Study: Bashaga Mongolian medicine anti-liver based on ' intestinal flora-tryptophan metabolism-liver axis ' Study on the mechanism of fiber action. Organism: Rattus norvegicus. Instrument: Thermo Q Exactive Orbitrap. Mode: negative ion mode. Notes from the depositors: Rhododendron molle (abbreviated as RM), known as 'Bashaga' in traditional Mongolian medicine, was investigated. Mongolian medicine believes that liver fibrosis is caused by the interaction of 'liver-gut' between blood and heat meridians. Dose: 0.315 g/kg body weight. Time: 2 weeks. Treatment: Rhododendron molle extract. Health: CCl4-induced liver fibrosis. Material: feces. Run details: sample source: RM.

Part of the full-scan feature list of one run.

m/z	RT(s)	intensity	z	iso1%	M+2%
200.8580	123	4.7e4	-	-	-
266.9192	123	4.6e4	-	-	-
180.9180	123	4.4e4	-	-	-
179.8409	123	4.3e4	-	-	-
247.8986	123	4.2e4	-	-	-
225.8969	123	3.9e4	-	-	-
215.9361	123	3.9e4	-	-	-
241.8822	123	3.9e4	-	-	-
216.9661	123	3.9e4	-	-	-
197.8889	123	3.8e4	-	-	-
205.9231	123	3.8e4	-	-	-
197.9016	123	3.7e4	-	-	-
248.9213	123	3.7e4	-	-	-
146.9375	125	5.5e5	-	-	-
190.9276	125	3.3e5	-	-	-
276.8676	125	2.9e5	-	-	-
133.0130	125	2.2e5	-	-	-
307.8558	125	1.8e5	-	-	-
224.9208	125	1.2e5	-	-	-
216.8803	125	1.0e5	-	-	-
179.9353	125	9.6e4	-	-	-
232.8582	125	9.1e4	-	-	-
162.8380	125	8.1e4	-	-	-
278.8529	125	7.3e4	-	-	-
291.9886	125	7.3e4	-	-	-
218.8758	125	6.3e4	-	-	-
159.8590	125	6.2e4	-	-	-
233.8555	125	5.8e4	-	-	-
205.9148	125	5.6e4	-	-	-
317.9365	125	5.3e4	-	-	-
148.9177	125	5.1e4	-	-	-
136.9086	125	4.5e4	-	-	-
233.8793	125	4.5e4	-	-	-
261.8748	125	4.4e4	-	-	-
257.8562	125	4.2e4	-	-	-
172.8625	125	4.1e4	-	-	-
319.9334	125	3.9e4	-	-	-
316.7783	125	3.8e4	-	-	-
152.8938	125	3.6e4	-	-	-
144.9421	125	3.6e4	-	-	-
277.9363	125	3.5e4	-	-	-
209.9182	125	3.5e4	-	-	-
214.8586	125	3.4e4	-	-	-
146.9223	127	1.0e5	-	-	-
269.9063	127	6.1e4	-	-	-
286.8963	127	5.9e4	-	-	-
118.9315	127	5.6e4	-	-	-
320.8859	127	4.7e4	-	-	-
189.8503	127	4.6e4	-	-	-
217.8651	127	4.3e4	-	-	-
259.8774	129	1.4e5	-	-	-
207.8361	129	1.4e5	-	-	-
104.9266	129	7.2e4	-	-	-
234.8554	129	6.5e4	-	-	-
235.8434	129	5.2e4	-	-	-
153.0216	129	4.9e4	-	-	-
161.8488	129	4.4e4	-	-	-
217.8603	129	4.1e4	-	-	-
214.8918	129	4.0e4	-	-	-
119.9063	129	4.0e4	-	-	-
173.8703	129	3.8e4	-	-	-
230.8741	129	3.7e4	-	-	-
233.8430	129	3.2e4	-	-	-
122.8929	131	2.9e5	-	-	-
205.8390	131	1.3e5	-	-	-
125.8719	131	1.1e5	-	-	-
203.8551	131	9.2e4	-	-	-
204.8630	131	8.0e4	-	-	-
163.8963	131	7.6e4	-	-	-
205.8524	131	5.7e4	-	-	-
239.9030	131	5.7e4	-	-	-
180.8301	131	5.6e4	-	-	-
309.8560	131	5.6e4	-	-	-
163.9126	131	5.3e4	-	-	-
201.8013	131	5.3e4	-	-	-
188.9120	131	4.7e4	-	-	-
259.8351	131	4.3e4	-	-	-
163.8459	131	3.9e4	-	-	-
246.8637	131	3.9e4	-	-	-
178.9150	131	3.5e4	-	-	-
127.0137	131	3.3e4	-	-	-
209.0118	134	1.4e5	-	-	-
310.0134	134	1.0e5	-	-	-
182.9185	134	5.7e4	-	-	-
198.9357	134	5.5e4	-	-	-
168.0768	134	5.2e4	-	-	-
192.9280	134	4.1e4	-	-	-
180.8987	134	3.3e4	-	-	-
278.8410	135	5.2e4	-	-	-
162.9127	135	4.3e4	-	-	-
174.8630	135	3.7e4	-	-	-
206.8237	135	3.6e4	-	-	-
160.8916	135	3.5e4	-	-	-
244.9624	135	3.5e4	-	-	-
183.9123	135	3.5e4	-	-	-
210.9493	135	3.3e4	-	-	-
224.8264	137	5.6e5	-	-	-
249.8485	137	5.5e5	-	-	-
161.9126	137	3.8e5	-	-	-
251.8456	137	3.6e5	-	-	-
216.8531	137	3.1e5	-	-	-
245.9706	137	2.5e5	-	-	-
217.0824	137	2.1e5	-	-	-
176.8360	137	2.1e5	-	-	-
226.8234	137	1.7e5	-	-	-
240.9017	137	1.5e5	-	-	-
270.9104	137	1.3e5	-	-	-
157.8619	137	9.9e4	-	-	-
278.8646	137	9.4e4	-	-	-
173.9252	137	9.1e4	-	-	-
272.9076	137	8.0e4	-	-	-
205.8603	137	7.4e4	-	-	-
324.9485	137	7.3e4	-	-	-
188.8575	137	7.2e4	-	-	-
297.9294	137	6.3e4	-	-	-
217.8534	137	6.1e4	-	-	-
208.9357	137	6.1e4	-	-	-
290.9682	137	6.0e4	-	-	-
215.9959	137	5.8e4	-	-	-
253.8425	137	5.7e4	-	-	-
237.9696	137	5.7e4	-	-	-
288.9525	137	5.7e4	-	-	-
208.0278	137	5.7e4	-	-	-
275.9436	137	4.5e4	-	-	-
149.9120	137	4.5e4	-	-	-
262.9607	137	4.4e4	-	-	-
213.8825	137	4.1e4	-	-	-
231.8943	137	4.0e4	-	-	-
142.8747	137	4.0e4	-	-	-
307.9586	137	3.8e4	-	-	-
220.8339	137	3.6e4	-	-	-
264.9890	137	3.6e4	-	-	-
317.0078	137	3.6e4	-	-	-
422.0393	137	3.4e4	-	-	-
322.1141	140	3.8e5	1	12	-
262.0018	140	1.9e5	-	-	-
178.8331	140	1.7e5	-	-	-
124.8899	140	1.0e5	-	-	-
278.9919	140	7.7e4	-	-	-
297.9823	140	6.8e4	-	-	-
260.9939	140	6.1e4	-	-	-
247.9985	140	5.9e4	-	-	-
273.9469	140	5.5e4	-	-	-
362.8752	140	5.3e4	1	25	-
123.9008	140	4.4e4	-	-	-
315.9213	140	3.8e4	-	-	-
233.0122	140	3.6e4	-	-	-
207.0503	142	7.7e4	-	-	-
202.1077	142	4.6e4	-	-	-
206.1027	142	4.3e4	-	-	-
155.0087	142	3.5e4	-	-	-
350.1091	144	2.4e5	1	15	-
355.9750	144	7.5e4	-	-	-
333.1302	144	5.9e4	-	-	-
177.4829	144	5.2e4	-	-	-
182.0450	144	5.0e4	-	-	-
296.8984	144	4.8e4	-	-	-
228.9670	146	9.0e4	-	-	-
200.9967	146	6.3e4	-	-	-
335.1459	146	4.7e4	-	-	-
151.0059	146	4.3e4	-	-	-
145.0606	146	4.2e4	-	-	-
254.0337	146	3.5e4	-	-	-
134.0460	148	5.6e5	-	-	-
200.9488	148	5.4e5	-	-	-
244.9389	148	5.2e5	-	-	-
202.0284	148	4.9e5	1	7	-
225.0909	148	4.6e5	-	-	-
218.1028	148	4.1e5	1	10	-
236.0230	148	4.1e5	1	8	-
314.0551	148	2.9e5	-	-	-
343.9470	148	2.6e5	-	-	-
188.0014	148	2.1e5	-	-	-
187.1079	148	1.6e5	-	-	-
285.9421	148	1.6e5	-	-	-
261.9290	148	1.6e5	-	-	-
231.0982	148	1.5e5	-	-	-
217.1188	148	1.5e5	-	-	-
228.9361	148	1.5e5	-	-	-
344.9552	148	1.4e5	-	-	-
288.1200	148	1.3e5	-	-	-
184.0718	148	1.3e5	-	-	-
261.9414	148	1.2e5	-	-	-
318.1303	148	1.1e5	-	-	-
269.8790	148	1.1e5	-	-	-
313.0174	148	1.0e5	-	-	-
183.9460	148	1.0e5	-	-	-
166.9952	148	1.0e5	-	-	-
289.9366	148	1.0e5	-	-	-
321.1301	148	9.0e4	-	-	-
178.0170	148	8.6e4	-	-	-
306.1126	148	8.6e4	-	-	-
315.8612	148	8.6e4	-	-	-
271.8762	148	8.3e4	-	-	-
271.9628	148	8.3e4	-	-	-
140.0817	148	7.9e4	-	-	-
250.0024	148	7.9e4	-	-	-
116.0340	148	7.8e4	-	-	-
225.9418	148	7.8e4	-	-	-
344.8642	148	7.6e4	-	-	-
226.9284	148	7.6e4	-	-	-
250.0387	148	7.5e4	-	-	-
399.1140	148	7.1e4	-	-	-
198.0876	148	6.9e4	-	-	-
234.9097	148	6.3e4	-	-	-
208.9688	148	6.3e4	-	-	-
229.9913	148	6.1e4	-	-	-
254.0706	148	6.0e4	-	-	-
312.0545	148	5.9e4	-	-	-
299.9212	148	5.8e4	-	-	-
283.9978	148	5.7e4	-	-	-
244.0460	148	5.6e4	-	-	-
156.9588	148	5.5e4	-	-	-
165.0216	148	5.3e4	-	-	-
245.9565	148	5.3e4	-	-	-
266.9213	148	5.2e4	-	-	-
263.9292	148	5.0e4	-	-	-
267.0178	148	5.0e4	-	-	-
171.0765	148	4.9e4	-	-	-
277.0386	148	4.8e4	-	-	-
233.9721	148	4.7e4	-	-	-
173.0922	148	4.6e4	-	-	-
299.0439	148	4.5e4	-	-	-
244.1299	148	4.4e4	-	-	-
195.0327	148	4.2e4	-	-	-
215.1142	148	4.0e4	-	-	-
287.9207	148	3.7e4	-	-	-
250.9976	148	3.6e4	-	-	-
388.0450	148	3.3e4	-	-	-
245.0775	150	3.6e5	1	12	-
153.0295	150	2.0e5	-	-	-
251.0769	150	1.6e5	-	-	-
187.0716	150	1.5e5	-	-	-
287.9572	150	1.2e5	-	-	-
229.9519	150	1.1e5	-	-	-
172.9534	150	7.8e4	-	-	-
150.0410	150	7.7e4	-	-	-
227.0225	150	6.8e4	-	-	-
309.0397	150	6.7e4	-	-	-
155.9508	150	6.4e4	-	-	-
291.0835	150	6.3e4	-	-	-
470.1510	150	5.0e4	-	-	-
342.9872	150	4.9e4	-	-	-
387.9847	150	4.7e4	-	-	-
242.0779	150	4.1e4	-	-	-
185.0447	150	4.1e4	-	-	-
345.1414	150	3.5e4	-	-	-
331.0339	150	3.3e4	-	-	-
223.0818	150	3.2e4	-	-	-
243.9677	152	5.5e5	-	-	-
171.9459	152	3.4e5	-	-	-
188.9484	152	1.7e5	-	-	-
231.9310	152	1.7e5	-	-	-
305.1352	152	8.2e4	-	-	-
233.9464	152	7.8e4	-	-	-
144.9582	152	7.5e4	-	-	-
305.0811	152	7.3e4	-	-	-
218.9817	152	7.1e4	-	-	-
262.1295	152	6.6e4	-	-	-
259.8714	152	5.2e4	-	-	-
173.9614	152	5.0e4	-	-	-
207.9386	152	4.6e4	-	-	-
546.2070	152	4.3e4	-	-	-
261.1454	152	3.9e4	-	-	-
324.0393	152	3.8e4	-	-	-
215.8857	152	3.7e4	-	-	-
172.9461	152	3.3e4	-	-	-
205.0281	154	1.4e5	-	-	-
213.8884	154	5.9e4	-	-	-
148.0426	156	2.5e5	-	-	-
293.9740	156	1.7e5	-	-	-
281.1253	156	9.9e4	-	-	-
233.9524	156	6.4e4	-	-	-
236.0671	156	5.6e4	-	-	-
116.9316	156	4.4e4	-	-	-
226.0208	156	4.1e4	-	-	-
156.8938	156	3.8e4	-	-	-
106.9423	156	3.6e4	-	-	-
116.9229	156	3.4e4	-	-	-
174.0398	158	5.0e5	1	6	-
122.0235	158	4.9e5	-	-	-
161.9125	158	4.3e5	-	-	-
222.8293	158	4.2e5	-	-	-
224.8263	158	3.7e5	-	-	-
221.9494	158	3.1e5	-	-	-
144.9223	158	2.7e5	-	-	-
241.8985	158	2.2e5	-	-	-
261.8508	158	1.9e5	-	-	-
275.1248	158	1.9e5	-	-	-
146.9648	158	1.7e5	-	-	-
175.0714	158	1.6e5	-	-	-
252.9159	158	1.3e5	-	-	-
132.0654	158	1.1e5	-	-	-
273.9659	158	1.1e5	-	-	-
209.9483	158	1.1e5	-	-	-
143.0450	158	1.0e5	-	-	-
352.8535	158	9.9e4	-	-	-
145.9297	158	9.0e4	-	-	-
141.8669	158	8.1e4	-	-	-
199.8503	158	7.8e4	-	-	-
132.8990	158	6.6e4	-	-	-
262.8582	158	6.4e4	-	-	-
267.9550	158	6.3e4	-	-	-
292.9662	158	6.0e4	-	-	-
162.9127	158	4.4e4	-	-	-
163.9403	158	4.3e4	-	-	-
295.9388	158	3.5e4	-	-	-
233.9303	158	3.4e4	-	-	-
274.9974	158	3.3e4	-	-	-
235.9257	160	5.4e5	-	-	-
207.9305	160	5.1e5	-	-	-
185.0559	160	4.2e4	-	-	-
159.8928	160	3.5e4	-	-	-
171.9095	163	2.4e5	-	-	-
132.9222	163	1.1e5	-	-	-
204.1234	163	4.1e4	-	-	-
164.0567	165	5.7e5	-	-	-
457.1196	165	5.2e5	1	20	-
320.0444	165	4.6e5	-	-	-
217.0170	165	4.5e5	-	-	-
179.0010	165	3.8e5	-	-	-
257.9709	165	3.7e5	-	-	-
324.1296	165	3.2e5	-	-	-
232.0822	165	2.8e5	-	-	-
246.1092	165	2.3e5	-	-	-
198.0877	165	2.1e5	-	-	-
326.0912	165	1.8e5	-	-	-
272.0887	165	1.8e5	-	-	-
147.0287	165	1.7e5	-	-	-
215.1031	165	1.7e5	-	-	-
209.0119	165	1.6e5	-	-	-
225.0433	165	1.5e5	-	-	-
258.1093	165	1.5e5	-	-	-
280.1035	165	1.4e5	-	-	-
185.0922	165	1.4e5	-	-	-
329.1465	165	1.3e5	-	-	-
201.0509	165	1.3e5	-	-	-
335.0915	165	1.2e5	-	-	-
299.1359	165	1.2e5	-	-	-
350.1092	165	1.1e5	-	-	-
300.1199	165	1.1e5	-	-	-
337.0705	165	1.1e5	-	-	-
273.1454	165	1.1e5	-	-	-
266.0339	165	9.6e4	-	-	-
314.1357	165	9.3e4	-	-	-
365.0658	165	8.1e4	-	-	-
307.0597	165	7.8e4	-	-	-
328.1512	165	7.7e4	-	-	-
361.1253	165	7.1e4	-	-	-
473.1514	165	7.1e4	-	-	-
345.0395	165	6.1e4	-	-	-
725.2344	165	6.1e4	-	-	-
217.0824	165	5.7e4	-	-	-
193.0709	165	5.3e4	-	-	-
160.0241	165	5.1e4	-	-	-
128.0089	165	3.9e4	-	-	-
198.0399	167	5.2e5	-	-	-
216.0983	167	3.5e5	-	-	-
234.0978	167	3.1e5	-	-	-
302.1356	167	2.6e5	-	-	-
152.0221	167	2.6e5	-	-	-
173.0921	167	2.4e5	-	-	-
269.1253	167	2.3e5	-	-	-
277.0385	167	2.2e5	-	-	-
301.1040	167	2.2e5	-	-	-
154.0498	167	2.1e5	-	-	-
320.0986	167	2.1e5	-	-	-
281.0334	167	2.0e5	-	-	-
279.0178	167	2.0e5	-	-	-
237.0070	167	1.9e5	-	-	-
313.1405	167	1.9e5	-	-	-
259.9865	167	1.8e5	-	-	-
223.0276	167	1.8e5	-	-	-
227.0226	167	1.8e5	-	-	-
243.0982	167	1.7e5	-	-	-
228.0984	167	1.7e5	-	-	-
289.1404	167	1.4e5	-	-	-
284.1251	167	1.4e5	-	-	-
195.0325	167	1.3e5	-	-	-
239.0227	167	1.3e5	-	-	-
294.1193	167	1.2e5	-	-	-
271.1299	167	1.2e5	-	-	-
191.0552	167	1.2e5	-	-	-
287.1247	167	1.1e5	-	-	-
266.0779	167	1.1e5	-	-	-
260.0774	167	1.1e5	-	-	-
207.0326	167	1.1e5	-	-	-
189.0395	167	1.1e5	-	-	-
216.0506	167	1.1e5	-	-	-
261.0072	167	1.1e5	-	-	-
152.0341	167	1.1e5	-	-	-
294.0290	167	1.0e5	-	-	-
319.0965	167	1.0e5	-	-	-
270.1094	167	1.0e5	-	-	-
218.0663	167	9.9e4	-	-	-
267.0178	167	9.8e4	-	-	-
305.0809	167	9.6e4	-	-	-
332.1460	167	9.3e4	-	-	-
359.1569	167	9.3e4	-	-	-
235.0819	167	9.2e4	-	-	-
